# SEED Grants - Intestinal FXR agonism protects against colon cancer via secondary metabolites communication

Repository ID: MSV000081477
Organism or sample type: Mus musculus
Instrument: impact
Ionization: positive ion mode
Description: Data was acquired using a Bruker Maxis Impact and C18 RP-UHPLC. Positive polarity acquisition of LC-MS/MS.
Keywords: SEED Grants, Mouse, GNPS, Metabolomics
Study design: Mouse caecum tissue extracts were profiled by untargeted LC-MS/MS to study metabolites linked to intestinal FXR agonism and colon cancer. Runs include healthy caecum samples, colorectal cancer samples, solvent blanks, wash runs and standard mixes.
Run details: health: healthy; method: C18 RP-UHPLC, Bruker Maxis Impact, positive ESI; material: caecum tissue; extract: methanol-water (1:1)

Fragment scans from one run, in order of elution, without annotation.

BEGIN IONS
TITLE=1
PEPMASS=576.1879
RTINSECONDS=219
182.0971 13
183.1025 100
184.1055 19
211.1329 16
END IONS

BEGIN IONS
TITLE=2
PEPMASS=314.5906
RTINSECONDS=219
120.0784 6
166.0727 7
182.0968 14
183.1027 100
184.1076 22
185.1054 4
187.0212 5
191.0673 4
199.0732 11
267.1024 6
301.1684 8
302.1756 31
303.1746 7
END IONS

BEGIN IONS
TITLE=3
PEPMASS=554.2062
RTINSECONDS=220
182.0975 11
183.1021 100
184.1062 11
END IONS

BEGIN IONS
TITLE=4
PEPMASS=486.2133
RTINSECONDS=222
182.0948 12
183.1024 100
184.1066 12
END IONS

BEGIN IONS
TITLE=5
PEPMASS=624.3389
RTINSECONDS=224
215.1391 5
477.9899 5
540.0058 13
622.0288 100
END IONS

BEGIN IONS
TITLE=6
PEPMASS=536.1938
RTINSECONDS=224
182.0958 12
183.1027 100
184.1075 18
196.1137 8
197.1200 51
198.1226 7
261.1560 5
458.2566 5
END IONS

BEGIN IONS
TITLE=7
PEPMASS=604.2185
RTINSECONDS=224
183.1010 9
195.1051 4
197.1166 19
210.1277 8
211.1325 100
212.1347 7
213.1347 4
235.1368 11
478.2557 7
479.2582 6
511.2244 4
529.2231 4
END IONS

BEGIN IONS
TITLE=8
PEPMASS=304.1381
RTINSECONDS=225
99.0593 5
146.0598 10
180.0397 4
182.0952 13
183.1021 12
196.1125 16
197.1179 100
198.1210 15
211.1342 12
228.1413 5
END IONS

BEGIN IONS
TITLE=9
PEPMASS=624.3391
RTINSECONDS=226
477.9881 6
540.0057 14
558.0173 6
622.0287 100
END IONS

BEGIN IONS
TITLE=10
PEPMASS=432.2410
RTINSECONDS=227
112.1117 12
148.0717 4
182.0962 20
183.1026 100
184.1069 13
193.0957 17
211.1329 5
225.1961 12
263.1751 11
307.1588 6
308.1733 13
321.1859 4
END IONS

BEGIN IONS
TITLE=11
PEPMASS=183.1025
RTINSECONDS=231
128.0552 3
139.0551 4
141.0681 7
143.0778 5
153.0690 6
154.0770 6
165.0697 17
166.0753 43
167.0726 7
168.0783 5
169.0658 5
180.0789 19
181.0874 54
183.1022 100
END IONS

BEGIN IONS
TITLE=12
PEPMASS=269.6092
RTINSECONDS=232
119.0740 4
165.0694 5
166.0754 12
167.0823 10
169.0883 6
181.0866 5
182.0956 15
183.1026 100
184.1094 47
185.1136 6
198.0667 6
199.0733 46
200.0776 8
216.0992 5
END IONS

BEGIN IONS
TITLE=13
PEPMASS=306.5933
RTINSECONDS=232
146.0567 5
180.1035 6
181.0839 7
182.0950 11
183.1015 100
184.1083 21
196.1103 8
197.1177 20
199.0723 6
201.0076 5
209.1176 5
259.1057 5
294.0789 7
304.1244 5
END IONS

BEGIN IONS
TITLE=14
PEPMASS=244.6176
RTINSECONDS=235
92.0525 5
146.0598 6
154.0764 7
159.0661 6
166.0782 23
167.0751 7
171.0810 5
177.0749 6
181.0852 14
182.0958 21
183.1015 100
184.1053 26
199.0713 15
199.0978 9
END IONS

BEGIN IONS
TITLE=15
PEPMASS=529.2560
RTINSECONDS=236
156.0795 4
182.0960 12
183.1021 100
184.1051 14
195.1027 7
239.1218 11
240.1235 43
241.1239 6
END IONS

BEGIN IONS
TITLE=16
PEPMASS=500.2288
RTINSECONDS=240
196.1116 12
197.1178 100
198.1215 12
END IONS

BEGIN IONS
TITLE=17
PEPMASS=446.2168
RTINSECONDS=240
182.0956 14
183.1022 100
184.1063 14
END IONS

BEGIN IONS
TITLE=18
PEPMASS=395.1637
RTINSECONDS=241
120.0780 21
121.0976 9
156.0761 8
171.1184 8
187.1507 7
196.1082 7
197.1208 10
230.1533 100
231.1573 16
232.1301 10
274.1422 10
304.1642 8
376.2161 7
393.2270 7
END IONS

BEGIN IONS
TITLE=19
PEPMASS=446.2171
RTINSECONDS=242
182.0978 11
183.1026 100
184.1056 19
END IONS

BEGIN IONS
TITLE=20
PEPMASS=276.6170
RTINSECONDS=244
169.0887 5
182.0954 19
183.1023 100
184.1057 14
196.1109 5
197.1175 34
198.1226 8
272.1444 5
END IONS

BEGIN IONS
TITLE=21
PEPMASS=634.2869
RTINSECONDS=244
182.0988 14
183.1031 92
184.1032 14
195.0998 11
197.1146 15
207.1030 63
211.1367 11
224.1050 18
225.1127 100
226.1161 12
249.1121 19
309.1355 15
345.1526 17
632.3887 21
END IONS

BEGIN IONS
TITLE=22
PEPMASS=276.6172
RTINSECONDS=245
83.0878 6
117.0527 5
117.0680 6
119.0740 6
121.0542 4
169.0884 6
174.0880 4
182.0953 21
183.1030 100
184.1063 11
196.1100 11
197.1201 39
198.1175 7
272.1419 4
END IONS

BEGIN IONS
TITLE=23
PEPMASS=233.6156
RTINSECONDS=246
156.0418 5
165.0701 11
166.0759 36
167.0847 9
168.0835 7
180.0806 8
181.0845 17
182.0956 17
183.1023 100
184.1075 10
197.1177 14
199.0737 12
200.1106 6
211.0639 6
END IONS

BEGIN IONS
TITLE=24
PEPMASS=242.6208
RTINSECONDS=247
153.0698 6
166.0758 27
167.0824 9
168.0830 7
172.0402 8
181.0870 7
182.0960 17
183.1025 100
184.1073 14
194.0945 6
197.1161 7
198.0647 8
198.1219 7
199.0730 20
END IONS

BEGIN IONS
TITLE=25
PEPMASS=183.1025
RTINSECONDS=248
140.0623 5
143.0766 3
144.0778 4
153.0661 4
154.0753 6
165.0697 22
166.0754 53
167.0758 25
168.0777 11
169.0646 4
180.0795 14
181.0869 74
183.1022 100
END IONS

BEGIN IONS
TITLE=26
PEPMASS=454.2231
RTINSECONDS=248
182.0957 16
183.1024 100
184.1053 12
END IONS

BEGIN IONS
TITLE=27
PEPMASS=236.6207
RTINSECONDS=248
146.0582 5
165.0693 8
166.0762 30
167.0796 9
168.0820 6
181.0870 13
182.0962 20
183.1028 100
184.1077 23
199.0729 19
END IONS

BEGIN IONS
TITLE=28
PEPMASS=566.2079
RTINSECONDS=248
120.0810 4
183.1031 5
194.0975 7
195.1030 43
196.1097 60
197.1173 48
198.1234 10
276.0695 11
277.0752 100
278.0781 14
280.1550 8
549.2634 9
END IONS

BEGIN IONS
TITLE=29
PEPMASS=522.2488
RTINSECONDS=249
233.1185 21
234.1256 42
235.1293 7
266.1152 5
522.2491 100
END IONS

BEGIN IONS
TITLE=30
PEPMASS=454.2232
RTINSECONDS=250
110.0758 5
157.1088 6
168.1051 6
182.0953 14
183.1023 100
184.1025 8
197.1207 7
253.1071 6
287.1150 6
351.1851 19
352.1854 8
369.1919 16
370.1971 5
452.1765 6
END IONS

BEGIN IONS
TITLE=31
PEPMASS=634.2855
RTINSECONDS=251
182.0937 10
183.1020 49
184.1053 4
195.1016 4
207.1007 12
209.1170 4
211.1344 6
224.0996 8
225.1141 29
226.1159 9
249.1108 4
344.1467 12
345.1544 100
346.1615 20
END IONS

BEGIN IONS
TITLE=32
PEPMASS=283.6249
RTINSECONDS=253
183.1021 5
196.1114 14
197.1182 100
198.1216 20
211.1335 15
212.1395 7
END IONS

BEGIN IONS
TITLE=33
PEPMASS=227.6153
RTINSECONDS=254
116.0484 14
129.0321 4
144.0438 6
146.0631 10
166.0766 35
167.0802 15
168.0810 7
172.0413 5
181.0871 16
182.0965 18
183.1026 100
184.1064 21
185.1101 4
199.0715 15
END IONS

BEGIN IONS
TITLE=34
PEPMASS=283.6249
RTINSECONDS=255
84.9628 9
122.0686 8
170.1045 9
172.0406 8
182.0932 24
183.1024 100
184.1011 14
185.0884 8
196.0720 10
196.1102 19
197.1169 79
198.1162 9
211.1451 12
212.1411 9
END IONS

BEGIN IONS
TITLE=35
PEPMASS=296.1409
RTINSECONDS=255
120.0804 11
182.0953 11
183.1021 25
196.1123 14
197.1182 100
198.1220 15
230.1541 18
END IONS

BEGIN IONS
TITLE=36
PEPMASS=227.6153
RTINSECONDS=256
116.0500 8
144.0445 7
165.0679 9
166.0752 30
167.0798 9
172.0396 12
180.0808 6
181.0867 11
182.0954 16
183.1023 100
184.1087 15
199.0743 13
END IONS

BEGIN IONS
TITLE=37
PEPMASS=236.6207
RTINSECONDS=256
92.0546 4
116.0496 4
144.0443 7
165.0695 4
166.0754 21
167.0794 6
172.0394 11
181.0868 6
182.0959 15
183.1023 100
184.1067 17
199.0740 10
END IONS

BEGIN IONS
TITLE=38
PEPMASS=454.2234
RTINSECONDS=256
182.0959 15
183.1031 100
184.1054 14
211.1337 4
END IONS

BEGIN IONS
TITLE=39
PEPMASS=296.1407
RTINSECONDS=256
120.0811 12
155.0832 4
181.0894 4
182.0941 12
183.1022 26
196.1117 14
197.1183 100
198.1226 19
230.1540 21
END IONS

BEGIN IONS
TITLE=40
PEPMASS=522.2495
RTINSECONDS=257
130.0871 2
147.1120 1
183.1039 4
184.1065 2
197.1193 3
211.1374 3
212.1379 3
232.1095 2
233.1182 23
234.1254 36
235.1303 7
266.1165 5
337.2492 2
522.2497 100
END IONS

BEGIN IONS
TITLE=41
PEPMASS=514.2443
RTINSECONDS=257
197.1182 9
210.1270 10
211.0971 17
211.1337 100
212.1368 11
END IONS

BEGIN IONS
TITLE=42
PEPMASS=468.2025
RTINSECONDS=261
182.0959 12
183.1020 100
184.1057 14
END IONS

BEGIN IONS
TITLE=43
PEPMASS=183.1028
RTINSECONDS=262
107.0562 6
118.0662 7
141.0707 10
143.0747 7
154.1070 7
165.0687 15
166.0768 40
167.0810 16
168.0802 10
169.0623 9
180.0814 22
181.0864 40
181.1811 6
183.1022 100
END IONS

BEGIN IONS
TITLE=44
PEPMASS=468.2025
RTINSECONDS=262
182.0959 14
183.1023 100
184.1045 11
END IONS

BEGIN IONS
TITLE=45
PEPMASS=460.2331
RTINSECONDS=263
183.1029 18
184.1041 4
196.1123 21
197.1183 100
198.1197 16
211.0970 27
211.1304 7
END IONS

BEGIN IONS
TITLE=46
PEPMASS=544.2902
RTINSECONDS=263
183.1022 72
195.1024 13
197.1197 52
198.1263 13
199.0964 17
211.1335 100
212.1345 13
225.1156 24
235.1292 32
236.1385 37
241.1064 38
255.1612 45
270.1097 15
542.3348 13
END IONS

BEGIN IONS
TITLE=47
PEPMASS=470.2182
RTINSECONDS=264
182.0963 10
183.1025 100
184.1056 12
END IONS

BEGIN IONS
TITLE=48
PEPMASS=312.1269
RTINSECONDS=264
120.0787 9
182.0958 8
183.1015 9
196.1110 12
197.1183 100
198.1215 18
230.1529 9
278.0684 5
END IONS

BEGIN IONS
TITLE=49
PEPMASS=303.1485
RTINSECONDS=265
119.0723 5
183.1042 5
196.1112 17
197.1178 100
198.1218 15
210.1268 8
211.1336 55
212.1388 15
END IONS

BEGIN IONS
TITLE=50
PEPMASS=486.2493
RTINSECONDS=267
196.1117 22
197.1184 100
198.1213 27
END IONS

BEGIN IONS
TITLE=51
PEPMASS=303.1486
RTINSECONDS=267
119.0723 5
120.0790 4
158.0961 4
183.1024 6
195.1008 4
196.1121 16
197.1183 100
198.1209 16
210.1283 8
211.1338 55
212.1387 16
286.1587 4
END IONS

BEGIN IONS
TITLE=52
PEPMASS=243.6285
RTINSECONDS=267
166.0758 5
182.0954 21
183.1023 100
184.1055 13
196.1121 11
197.1182 32
198.1216 8
END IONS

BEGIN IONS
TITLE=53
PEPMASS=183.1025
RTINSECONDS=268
100.9545 5
139.0553 8
141.0664 12
153.0686 21
154.0720 15
155.0747 8
164.0586 8
165.0648 9
166.0761 66
167.0699 15
168.0777 32
180.0782 10
181.0869 45
183.1018 100
END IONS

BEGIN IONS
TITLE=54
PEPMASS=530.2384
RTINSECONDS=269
183.1023 29
184.0875 7
224.1067 8
225.1129 100
226.1154 14
END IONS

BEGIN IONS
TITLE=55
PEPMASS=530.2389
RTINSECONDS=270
183.1025 32
184.0864 9
224.1068 10
225.1133 100
226.1165 18
END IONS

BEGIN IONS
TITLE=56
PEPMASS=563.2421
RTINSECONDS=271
133.0662 7
173.1307 14
182.0994 19
183.1019 100
184.1020 10
196.1098 12
197.1172 7
210.1296 6
211.1099 7
211.1373 17
212.1372 7
263.0635 7
277.0770 12
561.3359 10
END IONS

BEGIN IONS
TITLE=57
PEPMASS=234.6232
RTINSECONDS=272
117.0747 12
144.0445 9
155.0882 11
170.0879 7
172.0434 19
173.0412 8
181.0901 9
182.0980 26
183.1031 100
184.1060 27
196.1118 13
197.1181 58
198.1219 22
199.0685 9
END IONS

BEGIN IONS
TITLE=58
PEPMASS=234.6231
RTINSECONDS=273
99.0624 10
116.0486 8
144.0457 14
163.0631 6
172.0417 8
180.0798 11
181.0863 7
182.0951 18
183.1029 100
184.1067 18
196.1110 13
197.1192 73
198.1189 6
200.1063 8
END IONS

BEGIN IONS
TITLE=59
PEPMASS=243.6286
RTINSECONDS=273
91.0476 7
99.0627 13
116.0487 8
144.0441 13
166.0747 5
172.0389 27
181.0870 9
182.0954 24
183.1026 100
184.1063 16
196.1111 16
197.1185 99
198.1222 20
200.1048 10
END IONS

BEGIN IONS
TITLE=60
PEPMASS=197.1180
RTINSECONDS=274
153.0705 10
154.0766 21
155.0833 60
156.0876 5
165.0702 4
166.0764 14
167.0796 8
180.0826 9
181.0865 40
182.0941 66
183.0990 10
194.0992 5
195.1021 13
197.1182 100
END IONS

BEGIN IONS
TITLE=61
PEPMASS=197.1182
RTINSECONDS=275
129.0664 4
142.0761 5
153.0682 7
154.0802 15
155.0837 52
156.0868 7
166.0769 14
167.0761 9
168.0907 11
180.0798 5
181.0863 25
182.0955 58
195.1001 11
197.1185 100
END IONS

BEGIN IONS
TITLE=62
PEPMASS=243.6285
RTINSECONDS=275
99.0623 4
144.0444 5
163.0607 4
166.0754 5
172.0390 8
181.0878 8
182.0955 23
183.1024 100
184.1063 20
196.1109 16
197.1182 59
198.1212 14
200.1042 5
END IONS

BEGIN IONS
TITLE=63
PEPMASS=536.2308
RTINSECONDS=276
130.0881 6
182.0955 6
183.1020 50
184.1048 8
196.1094 7
197.1172 40
198.1222 6
210.1323 5
211.1333 27
212.1336 10
225.1124 7
455.2711 10
456.2734 100
457.2755 28
END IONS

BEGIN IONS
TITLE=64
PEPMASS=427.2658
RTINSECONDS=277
128.0702 8
133.1014 8
147.1159 6
159.1046 8
183.1009 7
197.1193 11
211.1488 11
213.1648 6
215.1346 6
227.1807 7
355.2725 15
372.2582 8
399.1898 6
427.2645 100
END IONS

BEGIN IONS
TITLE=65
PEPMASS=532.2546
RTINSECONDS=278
142.9371 10
146.0613 7
183.1027 9
190.0506 16
195.1022 7
197.1180 8
199.0973 19
211.1340 4
225.1122 16
240.1013 9
241.1076 100
242.1117 17
272.1275 45
273.1318 10
END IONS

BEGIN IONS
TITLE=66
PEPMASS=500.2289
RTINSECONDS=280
183.1027 10
184.0869 6
210.0916 11
211.0975 100
212.1004 14
END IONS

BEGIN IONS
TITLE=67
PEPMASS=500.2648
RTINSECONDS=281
197.1180 33
198.1217 4
210.1277 6
211.1337 100
212.1371 16
500.2644 28
END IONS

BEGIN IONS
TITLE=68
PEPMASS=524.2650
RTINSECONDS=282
220.1111 8
234.1272 28
235.1335 100
236.1391 30
396.1821 13
522.2483 18
524.2639 63
END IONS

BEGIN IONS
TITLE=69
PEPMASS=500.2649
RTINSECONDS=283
196.1118 7
197.1181 42
198.1215 6
210.1275 13
211.1338 100
212.1372 18
500.2645 22
END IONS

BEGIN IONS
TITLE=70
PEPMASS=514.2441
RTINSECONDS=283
182.0958 4
183.1023 33
184.0869 8
224.1065 10
225.1129 100
226.1163 14
END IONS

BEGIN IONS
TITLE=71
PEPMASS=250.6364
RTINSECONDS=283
182.0938 4
196.1113 22
197.1179 100
198.1214 19
211.1344 9
212.1379 4
END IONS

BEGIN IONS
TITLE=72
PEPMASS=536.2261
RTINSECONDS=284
183.1026 20
184.1039 5
196.1111 7
197.1177 100
198.1219 26
199.1252 4
211.0961 19
212.1005 4
225.1144 20
226.1173 11
362.2318 6
536.2229 23
END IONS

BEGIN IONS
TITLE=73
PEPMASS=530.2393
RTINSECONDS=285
182.0968 5
183.1017 28
184.0874 8
197.1195 6
224.1050 8
225.1130 100
226.1158 13
241.1083 19
END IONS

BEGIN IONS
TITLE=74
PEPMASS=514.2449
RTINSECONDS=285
182.0966 8
183.1022 39
184.0862 10
197.1180 9
211.0966 5
224.1070 14
225.1129 100
226.1151 14
END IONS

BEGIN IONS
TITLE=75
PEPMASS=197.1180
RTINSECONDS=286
153.0693 10
154.0765 16
155.0840 62
156.0876 8
166.0766 13
167.0826 4
168.0901 5
180.0815 8
181.0886 25
182.0947 61
183.0969 12
194.1008 3
195.1025 12
197.1179 100
END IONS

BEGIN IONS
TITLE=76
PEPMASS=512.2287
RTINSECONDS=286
182.0954 4
183.1019 37
184.0906 8
224.1068 11
225.1132 100
226.1159 16
END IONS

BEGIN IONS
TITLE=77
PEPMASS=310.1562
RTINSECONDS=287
137.0589 19
162.0547 33
166.0914 11
196.1123 27
197.1184 100
198.1218 26
210.1255 17
211.1332 79
212.1370 25
221.1337 10
229.1405 12
246.1503 15
254.1397 15
264.1702 11
END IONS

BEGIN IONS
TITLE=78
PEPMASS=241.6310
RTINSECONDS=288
81.0700 8
98.0536 22
116.0476 8
169.0745 6
181.0889 9
182.0965 13
183.1037 19
184.1026 7
196.1108 18
197.1186 100
198.1222 19
211.1357 15
212.1407 10
214.1243 11
END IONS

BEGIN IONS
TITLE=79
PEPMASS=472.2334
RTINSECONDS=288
182.0957 10
183.1023 100
184.1057 13
END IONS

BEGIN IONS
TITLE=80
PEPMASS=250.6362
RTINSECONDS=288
98.0550 30
106.0700 18
166.0757 4
172.0390 8
182.0947 4
196.1113 14
197.1177 100
198.1214 17
210.1264 5
211.1338 26
212.1381 6
214.1202 5
END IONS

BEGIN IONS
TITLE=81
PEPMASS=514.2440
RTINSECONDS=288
183.1025 21
184.0874 6
224.1069 8
225.1129 100
226.1162 14
END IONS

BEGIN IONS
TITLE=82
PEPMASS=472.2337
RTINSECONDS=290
182.0963 13
183.1022 100
184.1053 14
END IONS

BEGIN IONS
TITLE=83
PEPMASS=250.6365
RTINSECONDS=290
98.0548 20
99.0580 8
106.0703 9
163.0651 5
166.0754 5
172.0387 6
177.0856 5
195.1028 6
196.1107 19
197.1180 100
198.1222 16
210.1278 7
211.1338 22
212.1331 5
END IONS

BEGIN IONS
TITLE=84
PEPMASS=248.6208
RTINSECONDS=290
98.0555 15
106.0719 7
116.0495 5
167.0792 7
172.0413 9
177.0742 4
182.0961 9
183.1012 17
196.1134 13
197.1184 100
198.1202 23
211.1347 32
212.1334 6
214.1274 6
END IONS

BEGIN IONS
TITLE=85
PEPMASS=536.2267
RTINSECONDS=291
182.0942 8
183.1007 22
197.1218 38
198.1202 7
211.1314 5
225.1115 24
226.1178 9
229.0879 11
230.0965 7
235.1324 5
263.0603 23
264.0638 6
355.2592 5
536.2261 100
END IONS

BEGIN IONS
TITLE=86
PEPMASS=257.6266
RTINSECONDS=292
146.0581 11
156.0933 14
167.0783 8
168.0889 7
172.0409 8
182.0970 9
183.1025 100
184.0876 18
184.1091 28
185.0980 7
195.0869 6
225.1128 14
226.1194 10
256.1136 7
END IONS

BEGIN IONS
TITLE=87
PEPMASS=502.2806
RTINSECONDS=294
196.1118 17
197.1181 98
198.1220 14
210.1277 10
211.0992 7
211.1337 100
212.1375 17
487.2593 4
502.2806 52
END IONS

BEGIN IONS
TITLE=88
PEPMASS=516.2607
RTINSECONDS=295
183.1020 23
184.0906 10
197.1193 14
211.0984 4
211.1328 16
224.1069 14
225.1131 100
226.1159 16
227.0929 6
442.2608 5
END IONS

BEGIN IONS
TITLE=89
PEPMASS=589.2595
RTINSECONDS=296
183.1043 9
211.0957 19
215.0730 11
235.1332 14
236.1368 4
271.1000 5
304.1547 4
315.1142 25
316.1223 100
317.1251 15
END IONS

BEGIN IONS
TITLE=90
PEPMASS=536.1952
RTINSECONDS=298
262.0524 11
263.0594 100
264.0622 13
265.0559 4
END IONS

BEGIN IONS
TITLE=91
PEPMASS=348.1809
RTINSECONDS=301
196.1113 15
197.1182 100
198.1214 13
348.1782 8
END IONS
